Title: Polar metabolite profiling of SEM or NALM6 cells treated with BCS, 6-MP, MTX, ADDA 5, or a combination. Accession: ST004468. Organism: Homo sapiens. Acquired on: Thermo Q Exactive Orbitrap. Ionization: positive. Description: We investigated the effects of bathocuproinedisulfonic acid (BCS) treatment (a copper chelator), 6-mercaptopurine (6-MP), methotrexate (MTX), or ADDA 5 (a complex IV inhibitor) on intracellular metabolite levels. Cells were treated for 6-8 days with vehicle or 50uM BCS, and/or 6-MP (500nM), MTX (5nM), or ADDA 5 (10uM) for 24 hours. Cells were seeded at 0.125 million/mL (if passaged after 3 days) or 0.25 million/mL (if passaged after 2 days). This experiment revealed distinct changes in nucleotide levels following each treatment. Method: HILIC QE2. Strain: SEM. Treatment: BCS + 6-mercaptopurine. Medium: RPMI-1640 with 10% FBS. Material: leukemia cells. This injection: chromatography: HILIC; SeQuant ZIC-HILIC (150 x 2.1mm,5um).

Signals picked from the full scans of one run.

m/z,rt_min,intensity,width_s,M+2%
88.039,8.34,2.6e5,21,-
192.058,8.34,2.3e5,12,-
164.995,8.34,2.2e5,7,-
125.035,8.34,2.0e5,12,-
244.093,8.34,2.0e5,29,-
303.049,8.37,4.5e5,9,-
199.072,8.39,6.8e5,16,-
326.088,8.39,2.3e5,10,-
326.107,8.39,1.5e5,7,-
190.071,8.42,1.0e6,19,-
305.098,8.42,9.9e5,22,-
666.132,8.42,7.8e5,13,-
180.087,8.42,6.5e5,26,-
203.103,8.42,5.3e5,19,-
174.076,8.42,5.1e5,18,-
377.119,8.42,4.9e5,29,-
251.095,8.42,4.7e5,29,-
373.124,8.42,4.6e5,18,-
181.061,8.42,4.6e5,24,-
381.053,8.42,4.4e5,10,-
158.045,8.42,4.3e5,34,-
171.040,8.42,4.2e5,31,-
269.076,8.42,3.9e5,26,-
279.118,8.42,3.8e5,18,-
301.103,8.42,3.7e5,41,-
241.082,8.42,3.1e5,22,-
361.087,8.42,2.7e5,15,-
177.051,8.42,2.5e5,10,-
298.094,8.42,2.5e5,10,-
364.098,8.42,2.2e5,26,-
542.108,8.42,1.9e5,15,-
214.083,8.42,1.9e5,18,-
452.104,8.42,1.8e5,16,-
315.118,8.42,1.7e5,13,-
233.113,8.42,1.6e5,16,-
193.048,8.42,1.6e5,13,-
163.050,8.42,1.5e5,22,-
359.072,8.44,1.7e6,13,-
277.103,8.44,1.1e6,18,-
216.087,8.44,6.9e5,28,-
463.119,8.44,6.4e5,15,-
228.196,8.44,6.2e5,48,-
319.124,8.44,6.0e5,10,-
408.133,8.44,3.7e5,21,-
291.082,8.44,3.5e5,22,-
291.118,8.44,2.9e5,29,-
445.108,8.44,2.7e5,16,-
356.108,8.44,2.6e5,15,-
760.583,8.44,2.2e5,79,-
362.108,8.44,2.2e5,44,-
195.062,8.44,2.0e5,26,-
290.098,8.44,2.0e5,15,-
431.094,8.44,1.9e5,23,-
282.118,8.44,1.9e5,12,-
381.039,8.44,1.7e5,9,-
337.076,8.44,1.6e5,9,-
304.102,8.44,1.5e5,19,-
322.106,8.44,1.5e5,7,-
332.075,8.44,1.4e5,7,-
363.103,8.44,1.4e5,18,-
261.072,8.47,8.4e5,16,-
140.034,8.47,8.0e5,15,-
319.113,8.47,5.0e5,16,-
259.092,8.47,4.9e5,19,-
335.108,8.47,4.6e5,26,-
380.118,8.47,3.9e5,15,-
357.081,8.47,3.6e5,10,-
212.056,8.47,3.2e5,24,-
332.061,8.47,3.0e5,15,-
361.124,8.47,2.9e5,22,-
186.040,8.47,2.8e5,22,-
572.117,8.47,2.7e5,18,-
275.135,8.47,2.6e5,12,-
160.024,8.47,2.6e5,22,-
321.129,8.47,2.5e5,16,-
302.087,8.47,2.5e5,26,-
168.066,8.47,2.3e5,41,-
407.082,8.47,2.0e5,13,-
245.113,8.47,1.9e5,21,-
231.050,8.47,1.9e5,16,-
194.118,8.47,1.6e5,24,-
236.076,8.49,1.5e6,22,-
315.080,8.49,7.8e5,18,-
333.093,8.49,7.5e5,15,-
162.040,8.49,6.3e5,21,-
410.083,8.49,4.8e5,13,-
397.074,8.49,4.7e5,13,-
223.092,8.49,4.6e5,25,-
154.050,8.49,3.9e5,66,-
196.061,8.49,3.6e5,22,-
147.040,8.49,3.3e5,9,-
272.076,8.49,3.3e5,25,-
407.021,8.49,3.3e5,15,-
243.061,8.49,3.1e5,16,-
232.093,8.49,2.5e5,25,-
279.090,8.49,2.1e5,18,-
233.085,8.49,2.0e5,47,-
366.103,8.49,2.0e5,21,-
404.130,8.49,1.8e5,21,-
663.453,8.49,1.8e5,62,-
209.049,8.49,1.8e5,24,-
343.075,8.49,1.8e5,9,-
525.146,8.49,1.8e5,15,-
357.092,8.49,1.7e5,18,-
178.035,8.49,1.6e5,9,-
306.101,8.49,1.6e5,9,-
173.056,8.52,1.4e6,28,-
171.113,8.52,1.2e6,25,-
202.071,8.52,1.1e6,15,-
104.071,8.52,1.1e6,29,-
262.092,8.52,8.7e5,19,-
265.103,8.52,8.2e5,18,-
234.097,8.52,8.1e5,37,-
246.061,8.52,7.7e5,15,-
288.071,8.52,7.1e5,19,-
415.080,8.52,6.0e5,18,-
563.111,8.52,5.1e5,13,-
292.114,8.52,4.7e5,21,-
302.098,8.52,4.2e5,16,-
244.082,8.52,4.1e5,37,-
358.124,8.52,3.6e5,53,-
349.076,8.52,3.6e5,12,-
201.051,8.52,3.4e5,13,-
270.061,8.52,3.4e5,15,-
138.019,8.52,3.3e5,25,-
338.341,8.52,3.1e5,31,-
291.052,8.52,3.0e5,13,-
350.108,8.52,2.5e5,44,-
329.097,8.52,2.4e5,25,-
124.039,8.52,2.4e5,31,-
389.119,8.52,2.4e5,43,-
343.113,8.52,2.3e5,34,-
156.066,8.52,2.3e5,29,-
240.050,8.52,2.2e5,29,-
119.090,8.52,2.1e5,29,-
231.061,8.52,2.0e5,28,-
338.108,8.52,1.8e5,16,-
344.097,8.52,1.8e5,10,-
284.097,8.52,1.8e5,10,-
161.096,8.52,1.7e5,19,-
371.059,8.52,1.6e5,6,-
162.076,8.54,1.7e6,18,-
220.082,8.54,1.6e6,19,-
150.076,8.54,1.4e6,22,-
264.071,8.54,1.4e6,15,-
248.076,8.54,1.4e6,23,-
208.082,8.54,1.2e6,21,-
231.098,8.54,1.2e6,16,-
130.050,8.54,1.2e6,21,-
164.056,8.54,1.2e6,15,-
146.045,8.54,1.1e6,19,-
84.044,8.54,9.8e5,23,-
142.050,8.54,9.4e5,21,-
260.076,8.54,8.6e5,24,-
316.064,8.54,8.0e5,13,-
258.061,8.54,7.1e5,16,-
337.031,8.54,6.1e5,9,-
183.077,8.54,6.1e5,21,-
273.072,8.54,5.9e5,22,-
166.091,8.54,5.5e5,18,-
291.069,8.54,5.2e5,10,-
213.087,8.54,4.8e5,28,-
346.124,8.54,4.8e5,12,-
218.066,8.54,4.7e5,25,-
272.040,8.54,4.7e5,12,-
153.066,8.54,4.3e5,24,-
285.071,8.54,4.1e5,22,-
147.077,8.54,4.0e5,28,-
205.082,8.54,3.9e5,19,-
317.097,8.54,3.8e5,28,-
320.097,8.54,3.8e5,31,-
286.055,8.54,3.8e5,15,-
292.066,8.54,3.6e5,24,-
243.049,8.54,3.6e5,19,-
234.061,8.54,3.6e5,22,-
182.045,8.54,3.4e5,24,-
308.097,8.54,3.4e5,22,-
352.087,8.54,3.3e5,16,-
200.056,8.54,3.2e5,29,-
118.050,8.54,3.2e5,15,-
272.088,8.54,3.2e5,29,-
378.103,8.54,3.2e5,41,-
188.055,8.54,3.1e5,22,-
300.070,8.54,2.8e5,23,-
211.071,8.54,2.6e5,16,-
234.077,8.54,2.5e5,12,-
349.088,8.54,2.5e5,21,-
301.053,8.54,2.3e5,18,-
228.062,8.54,2.3e5,9,-
246.001,8.54,2.2e5,16,-
334.113,8.54,2.2e5,52,-
339.103,8.54,2.1e5,37,-
72.044,8.54,2.1e5,25,-
488.151,8.54,2.1e5,13,-
233.027,8.54,2.1e5,6,-
277.199,8.54,2.1e5,54,-
274.055,8.54,2.1e5,28,-
139.039,8.54,2.0e5,15,-
110.024,8.54,2.0e5,7,-
330.081,8.54,2.0e5,25,-
229.043,8.54,1.9e5,13,-
285.094,8.54,1.9e5,65,-
180.051,8.54,1.9e5,6,-
273.058,8.54,1.6e5,7,-
214.032,8.56,1.8e6,15,-
156.029,8.56,1.5e6,21,-
255.061,8.56,9.2e5,9,-
318.081,8.56,9.1e5,12,-
239.066,8.56,6.7e5,16,-
314.084,8.56,4.6e5,9,-
433.092,8.56,4.6e5,16,-
176.056,8.56,4.5e5,22,-
344.059,8.56,4.4e5,22,-
372.140,8.56,4.1e5,15,-
464.085,8.56,4.1e5,6,-
401.069,8.56,4.0e5,15,-
345.043,8.56,3.8e5,12,-
126.055,8.56,3.7e5,18,-
144.982,8.56,3.7e5,10,-
469.039,8.56,3.5e5,6,-
346.057,8.56,3.2e5,10,-
334.076,8.56,3.1e5,22,-
319.020,8.56,2.7e5,13,-
401.214,8.56,2.7e5,19,-
167.034,8.56,2.7e5,22,-
256.263,8.56,2.4e5,26,-
100.039,8.56,2.3e5,16,-
375.103,8.56,2.1e5,31,-
135.055,8.56,1.9e5,32,-
257.049,8.56,1.8e5,15,-
379.134,8.56,1.8e5,15,-
267.119,8.56,1.8e5,10,-
361.076,8.56,1.7e5,13,-
266.087,8.59,1.4e6,24,-
206.066,8.59,1.3e6,12,-
175.072,8.59,8.0e5,15,-
129.018,8.59,7.3e5,12,-
306.082,8.59,6.8e5,22,-
227.066,8.59,6.8e5,29,-
347.058,8.59,6.6e5,18,-
289.054,8.59,5.9e5,19,-
221.113,8.59,5.5e5,38,-
392.118,8.59,4.7e5,21,-
143.057,8.59,4.6e5,7,-
242.066,8.59,4.0e5,21,-
192.108,8.59,3.9e5,21,-
112.039,8.59,3.8e5,35,-
191.103,8.59,3.8e5,21,-
387.103,8.59,3.4e5,24,-
344.109,8.59,3.2e5,15,-
237.108,8.59,3.1e5,18,-
337.087,8.59,3.1e5,15,-
297.069,8.59,3.1e5,12,-
354.103,8.59,3.1e5,18,-
260.087,8.59,3.0e5,12,-
364.068,8.59,2.7e5,7,-
365.118,8.59,2.2e5,46,-
332.108,8.59,2.2e5,38,-
363.103,8.59,2.2e5,24,-
328.064,8.59,1.8e5,9,-
183.029,8.59,1.8e5,9,-
189.051,8.61,3.9e5,19,-
312.092,8.61,2.6e5,10,-
113.023,8.61,2.6e5,24,-
155.034,8.61,2.4e5,23,-
244.043,8.61,1.8e5,13,-
120.044,8.64,1.7e5,18,-
342.044,8.66,1.0e6,10,-
179.041,8.66,8.9e5,12,-
393.050,8.66,8.4e5,9,-
184.024,8.66,6.3e5,16,-
157.013,8.66,4.4e5,13,-
340.077,8.66,4.1e5,9,-
389.056,8.66,3.1e5,10,-
106.086,8.66,2.9e5,29,-
139.003,8.66,2.7e5,9,-
127.039,8.66,2.0e5,19,-
303.118,8.66,1.9e5,25,-
357.073,8.66,1.9e5,12,-
717.060,8.69,1.7e6,10,-
709.072,8.69,1.5e6,10,-
143.045,8.69,1.5e6,9,-
336.053,8.69,1.5e6,10,-
446.053,8.69,1.4e6,10,-
256.045,8.69,1.4e6,24,-
444.056,8.69,1.3e6,10,-
275.076,8.69,1.3e6,26,-
209.077,8.69,1.1e6,21,-
206.102,8.69,1.1e6,24,-
274.092,8.69,1.1e6,16,-
349.124,8.69,1.0e6,13,-
111.019,8.69,9.9e5,7,-
230.066,8.69,9.7e5,38,-
499.056,8.69,9.5e5,6,-
276.195,8.69,9.5e5,56,-
448.050,8.69,9.0e5,10,-
226.180,8.69,9.0e5,60,-
210.061,8.69,8.3e5,19,-
177.043,8.69,8.1e5,10,-
501.054,8.69,7.8e5,6,-
285.046,8.69,7.7e5,10,-
204.050,8.69,7.6e5,22,-
128.034,8.69,7.2e5,22,-
332.095,8.69,7.2e5,13,-
719.057,8.69,7.2e5,10,-
149.035,8.69,7.1e5,13,-
310.113,8.69,7.1e5,13,-
497.060,8.69,7.0e5,10,-
113.035,8.69,6.8e5,19,-
307.066,8.69,6.7e5,13,-
391.053,8.69,6.2e5,12,-
366.132,8.69,5.3e5,12,-
419.315,8.69,5.1e5,68,-
442.059,8.69,5.1e5,10,-
332.146,8.69,5.0e5,7,-
239.139,8.69,4.9e5,25,-
405.114,8.69,4.9e5,37,-
144.029,8.69,4.8e5,19,-
280.102,8.69,4.7e5,25,-
111.008,8.69,4.4e5,16,-
395.047,8.69,4.4e5,9,-
396.113,8.69,4.3e5,16,-
338.098,8.69,4.3e5,12,-
707.074,8.69,4.3e5,13,-
261.060,8.69,4.1e5,29,-
450.047,8.69,4.1e5,12,-
287.044,8.69,4.0e5,10,-
85.039,8.69,4.0e5,10,-
141.030,8.69,3.8e5,9,-
283.049,8.69,3.8e5,15,-
176.092,8.69,3.8e5,10,-
186.053,8.69,3.6e5,7,-
299.087,8.69,3.6e5,25,-
456.071,8.69,3.5e5,24,-
503.051,8.69,3.4e5,10,-
375.091,8.69,3.4e5,19,-
124.073,8.69,3.4e5,10,-
328.114,8.69,3.2e5,7,-
218.114,8.69,3.1e5,13,-
197.045,8.69,3.0e5,29,-
342.102,8.69,3.0e5,15,-
228.050,8.69,2.9e5,19,-
172.024,8.69,2.8e5,19,-
180.113,8.69,2.8e5,46,-
207.061,8.69,2.5e5,21,-
129.030,8.69,2.3e5,12,-
316.102,8.69,2.2e5,23,-
375.198,8.69,2.1e5,9,-
181.038,8.69,2.1e5,6,-
145.050,8.69,2.0e5,24,-
143.034,8.69,1.9e5,18,-
362.084,8.69,1.8e5,7,-
222.061,8.69,1.7e5,16,-
152.034,8.69,1.6e5,13,-
114.055,8.71,1.5e6,13,-
122.096,8.71,1.1e6,204,-
170.045,8.71,7.8e5,10,-
204.064,8.71,7.8e5,7,-
412.117,8.71,4.8e5,7,-
244.191,8.71,3.7e5,56,-
179.045,8.71,3.0e5,7,-
310.124,8.71,2.6e5,16,-
136.112,8.71,2.4e5,90,-
398.129,8.71,2.3e5,10,-
146.165,8.71,2.3e5,13,-
271.043,8.71,2.2e5,24,-
241.022,8.71,2.2e5,7,-
269.106,8.71,1.8e5,7,-
454.119,8.71,1.6e5,19,-
451.119,8.71,1.5e5,35,-
255.059,8.74,9.6e5,10,-
133.063,8.74,5.9e5,12,-
424.144,8.74,1.9e5,15,-
151.050,8.74,1.6e5,13,-
294.109,8.76,6.9e5,12,-
135.096,8.76,3.2e5,10,-
97.028,8.76,2.4e5,21,-
141.999,8.76,2.3e5,18,-
258.088,8.76,1.8e5,10,-
86.096,8.76,1.7e5,16,-
322.124,8.79,7.3e5,13,-
199.060,8.79,3.4e5,22,-
258.128,8.79,2.9e5,15,-
296.097,8.81,1.1e6,21,-
355.068,8.81,8.6e5,29,-
125.000,8.81,7.6e5,15,-
269.099,8.81,7.3e5,291,-
314.108,8.81,3.7e5,25,-
150.128,8.81,2.4e5,68,-
164.091,8.81,2.1e5,21,-
572.118,8.81,1.8e5,18,-
385.052,8.81,1.7e5,6,-
432.143,8.81,1.5e5,9,-
391.086,8.81,1.4e5,19,-
184.073,8.83,1.2e6,18,-
110.071,8.83,1.1e6,24,-
319.064,8.83,9.9e5,32,-
159.077,8.83,7.1e5,15,-
280.092,8.83,6.9e5,16,-
259.107,8.83,4.7e5,13,-
